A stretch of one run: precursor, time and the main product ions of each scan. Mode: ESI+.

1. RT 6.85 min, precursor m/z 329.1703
152.0630;41
153.0694;42
154.0707;10
168.0561;16
215.0310;30
228.0852;28
229.0979;12
230.1033;9
233.0346;100
234.0384;24
251.0480;43
252.0538;16
327.0742;97
329.1679;12

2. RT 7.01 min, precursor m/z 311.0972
121.0628;3
184.0618;3
185.1356;3
239.0659;4
259.0622;11
260.0733;3
264.0522;15
279.0102;11
279.0734;100
279.2456;4
280.0776;19
281.0857;3
309.1882;3
311.0978;30

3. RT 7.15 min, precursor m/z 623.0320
289.9455;8
331.9501;11
333.9529;7
351.9604;7
393.9681;29
413.9762;16
415.9731;15
455.9796;18
475.9961;20
477.9916;44
540.0056;100
541.0140;12
558.0156;33
623.0317;100

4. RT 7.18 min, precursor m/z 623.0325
289.9429;8
331.9554;14
351.9565;8
393.9669;18
413.9781;16
415.9710;15
455.9870;24
457.9814;9
475.9964;27
477.9902;40
540.0060;100
541.0084;13
558.0146;33
623.0332;84

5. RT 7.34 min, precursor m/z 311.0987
95.0889;5
109.0509;3
130.1598;5
135.1072;4
149.0169;3
185.1354;3
239.0586;5
259.0745;4
264.0510;15
277.0539;3
278.0831;4
279.0733;100
280.0768;34
311.0987;29

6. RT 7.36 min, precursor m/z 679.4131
155.9815;2
184.0712;8
197.0076;2
219.1693;3
226.9568;3
255.0503;2
301.1363;3
349.0497;3
357.2001;3
544.2482;3
622.0117;4
677.3812;5
677.4149;5
679.4181;100

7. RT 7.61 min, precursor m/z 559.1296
223.0659;2
224.0607;1
225.0411;2
225.0577;2
227.0376;1
285.0095;3
286.0220;1
299.0571;1
300.0669;1
301.0562;2
357.0499;1
357.0805;1
359.0593;1
559.1298;100

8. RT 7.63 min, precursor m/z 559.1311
223.0667;1
225.0492;2
226.0399;1
227.0354;2
228.0422;1
285.0115;2
287.0050;3
299.0622;3
300.0663;1
301.0652;3
302.0615;2
357.0732;2
557.3654;1
559.1301;100

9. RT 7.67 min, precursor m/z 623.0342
287.9406;6
289.9408;7
331.9528;13
351.9603;8
393.9692;20
413.9810;14
415.9714;15
455.9822;20
475.9911;16
477.9887;43
540.0048;91
541.0082;11
558.0184;31
623.0327;100

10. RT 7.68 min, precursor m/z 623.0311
287.9445;7
331.9509;15
351.9603;14
393.9689;19
413.9771;16
415.9721;11
455.9851;30
457.9850;8
475.9939;26
477.9902;38
540.0091;100
541.0159;16
558.0137;34
623.0345;78

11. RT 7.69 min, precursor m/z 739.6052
146.9876;4
184.0711;49
185.0753;19
186.0862;4
206.0736;3
301.0705;5
379.2840;3
381.1972;5
381.2916;100
382.2993;27
383.2934;8
411.2566;3
736.3970;3
736.4573;3

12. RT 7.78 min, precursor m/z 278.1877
105.0700;5
109.0453;5
121.0269;7
149.0240;100
167.0327;5
178.0747;5
179.0853;5
191.0826;6
205.1076;7
217.1009;11
218.1036;12
223.0989;6
233.1391;8
278.1883;8

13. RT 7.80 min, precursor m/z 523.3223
159.0657;5
181.0482;6
184.0728;38
265.2440;10
365.2630;20
366.2712;8
381.2964;20
382.3060;7
403.2805;15
404.2925;7
463.3017;100
464.3024;29
465.3100;8
523.3210;92

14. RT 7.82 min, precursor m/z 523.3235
104.0892;5
159.0647;9
181.0479;5
184.0730;48
185.0716;6
265.2478;6
305.2426;8
365.2562;17
366.2709;5
381.2919;29
403.2760;23
463.3002;100
464.3134;23
523.3299;86

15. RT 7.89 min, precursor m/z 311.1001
97.0621;4
210.0816;10
220.8512;3
234.1259;3
259.0700;12
264.0460;7
268.2979;3
278.0249;3
278.9769;4
279.0726;100
280.0695;16
311.0991;23

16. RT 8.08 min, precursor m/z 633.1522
184.0797;4
224.0712;4
226.9342;5
226.9539;7
264.2670;4
308.1954;4
329.2434;7
333.1845;4
351.1970;4
412.3454;4
631.3973;5
631.4332;5
631.4787;5
633.1530;100

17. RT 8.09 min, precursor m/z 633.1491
167.0599;1
184.0574;1
223.0618;2
225.0378;2
227.0580;1
227.1599;1
285.0090;2
286.0051;1
299.0562;1
304.0387;1
329.2352;2
357.0706;3
371.1190;1
633.1475;100

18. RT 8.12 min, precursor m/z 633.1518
225.0525;1
227.0401;1
285.0142;1
287.0043;1
299.0411;1
300.0417;1
300.0659;1
301.0565;2
355.0627;1
356.0713;2
357.0306;1
357.0709;3
358.0725;2
633.1505;100

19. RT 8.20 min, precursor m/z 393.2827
96.0835;5
109.1350;4
121.0216;5
121.0834;5
149.0205;100
150.0202;10
150.0783;4
151.0188;4
167.0289;4
184.0752;9
264.2675;7
307.2525;4
393.2785;11

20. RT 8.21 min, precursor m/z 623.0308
289.9415;14
351.9625;13
353.9582;10
393.9674;22
413.9751;22
415.9699;19
455.9902;23
475.9883;30
477.9880;36
539.9107;9
540.0044;100
540.9921;10
558.0141;24
623.0325;88

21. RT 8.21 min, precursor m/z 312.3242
165.1638;4
172.1686;6
205.2070;5
239.0633;5
259.0775;10
264.0483;12
278.9786;5
279.0735;100
280.0856;4
312.3220;94

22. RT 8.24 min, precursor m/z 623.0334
331.9548;17
351.9604;9
353.9601;7
393.9718;17
413.9790;15
415.9742;13
455.9880;16
475.9975;21
477.9886;46
540.0067;100
540.9830;10
541.0063;10
558.0168;31
623.0324;84

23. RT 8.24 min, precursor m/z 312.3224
152.1395;4
187.0637;4
210.0805;8
211.0745;6
239.0567;4
240.0482;5
259.0715;4
264.0374;7
264.0625;7
279.0755;100
280.0743;26
310.3029;21

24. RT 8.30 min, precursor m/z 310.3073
96.0812;5
103.0765;10
117.0924;7
184.8912;14
259.0555;6
264.0474;20
271.2617;32
272.2608;7
279.0096;9
279.0725;100
280.0703;13
282.3189;8
292.2910;8
310.3100;55

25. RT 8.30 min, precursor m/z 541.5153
95.0781;9
101.0607;6
103.0706;8
145.1007;8
155.1457;6
200.9500;24
265.2651;8
265.2881;6
271.2612;100
272.2598;32
284.2928;7
312.3137;6
414.2419;6
538.5511;6

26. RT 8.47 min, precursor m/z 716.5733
184.0691;5
200.9476;5
252.2679;22
264.2065;6
264.2678;100
265.2717;28
272.2582;6
282.2825;11
283.2730;7
301.1356;5
441.2769;9
506.4935;5
518.4974;9
536.5091;8

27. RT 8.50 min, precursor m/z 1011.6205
146.9831;4
184.0741;4
226.9448;10
261.9440;4
310.8331;4
336.9216;6
354.0993;4
382.8713;4
383.2911;4
585.2984;4
639.8772;4
787.4794;4
810.5479;5
1011.6189;100

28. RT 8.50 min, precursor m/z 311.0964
109.0438;5
135.1138;5
207.1607;4
212.1127;4
239.0597;4
259.0487;8
259.0701;7
264.0458;8
265.0493;5
278.9789;5
279.0737;100
280.0734;19
281.0875;5

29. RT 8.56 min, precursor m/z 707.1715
120.0921;1
121.9778;1
184.8980;1
190.9310;1
200.9487;2
225.0468;1
225.1214;1
301.0534;2
341.3151;1
346.8015;1
359.0446;1
571.2877;1
705.4435;1
707.1680;100

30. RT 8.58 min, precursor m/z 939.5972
661.4019;1
662.4146;1
937.5805;1
939.5976;100

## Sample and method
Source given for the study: animalia
Acquired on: maXis
Preparation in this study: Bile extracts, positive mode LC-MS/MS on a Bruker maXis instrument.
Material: bile
Method: positive mode LC-MS/MS, maXis
Dataset: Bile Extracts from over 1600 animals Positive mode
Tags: Bile Acids, Animals, Bile Salts
